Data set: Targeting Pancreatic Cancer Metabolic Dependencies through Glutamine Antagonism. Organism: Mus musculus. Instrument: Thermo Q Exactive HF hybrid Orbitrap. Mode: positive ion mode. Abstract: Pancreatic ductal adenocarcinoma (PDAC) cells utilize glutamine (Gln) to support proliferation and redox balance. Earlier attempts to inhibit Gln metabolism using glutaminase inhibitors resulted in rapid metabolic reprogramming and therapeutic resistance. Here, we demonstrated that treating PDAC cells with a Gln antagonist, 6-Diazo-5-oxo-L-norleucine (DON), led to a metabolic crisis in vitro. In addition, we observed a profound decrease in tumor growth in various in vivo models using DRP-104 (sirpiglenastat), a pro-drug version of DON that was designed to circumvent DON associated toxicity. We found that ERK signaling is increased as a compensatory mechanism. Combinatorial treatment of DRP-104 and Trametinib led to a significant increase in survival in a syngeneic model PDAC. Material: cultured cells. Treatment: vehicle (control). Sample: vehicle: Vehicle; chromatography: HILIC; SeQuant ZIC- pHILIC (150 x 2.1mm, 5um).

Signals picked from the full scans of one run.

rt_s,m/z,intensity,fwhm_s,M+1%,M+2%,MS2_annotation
9,171.149,3.9e6,7,6,-,
9,112.087,6.1e5,121,-,-,
9,112.051,3.8e5,121,-,-,
9,158.097,3.0e5,7,-,-,
11,450.233,1.6e6,7,-,-,
11,103.076,8.1e5,7,-,-,
11,199.180,5.6e5,7,6,-,
11,455.188,5.4e5,7,-,-,
11,112.062,4.7e5,7,-,-,
11,179.064,3.6e5,7,-,-,
11,228.232,2.8e5,8,12,-,
11,282.191,2.5e5,7,-,-,
13,114.092,1.3e6,35,3,-,
13,163.133,5.5e5,15,-,-,
13,151.097,2.8e5,11,-,-,
15,123.055,9.0e5,15,3,-,
33,213.098,1.2e6,19,-,-,
45,235.913,4.3e5,120,-,-,
57,233.915,4.8e5,125,-,-,
62,213.098,1.3e6,23,-,-,
75,168.069,1.3e6,115,-,-,
86,213.098,1.5e6,33,-,-,
86,235.080,3.2e5,109,-,-,
102,146.980,2.5e6,452,-,-,
124,234.077,5.3e6,112,-,-,
124,445.164,6.4e5,109,-,-,
126,144.982,5.3e6,616,-,-,
126,250.051,1.2e6,110,-,-,
132,339.289,2.0e6,12,16,3,C21H39O3+
134,790.557,1.2e6,16,50,-,
134,603.533,1.1e6,14,38,-,
134,788.542,6.1e5,16,36,-,
134,629.549,6.1e5,14,45,-,
134,627.533,5.9e5,14,52,-,
134,762.527,5.6e5,14,39,-,
134,577.517,3.4e5,14,33,-,
136,813.682,6.8e5,22,59,20,
136,880.589,3.4e5,16,44,17,
136,904.589,3.0e5,16,55,-,
136,625.517,2.8e5,13,42,-,
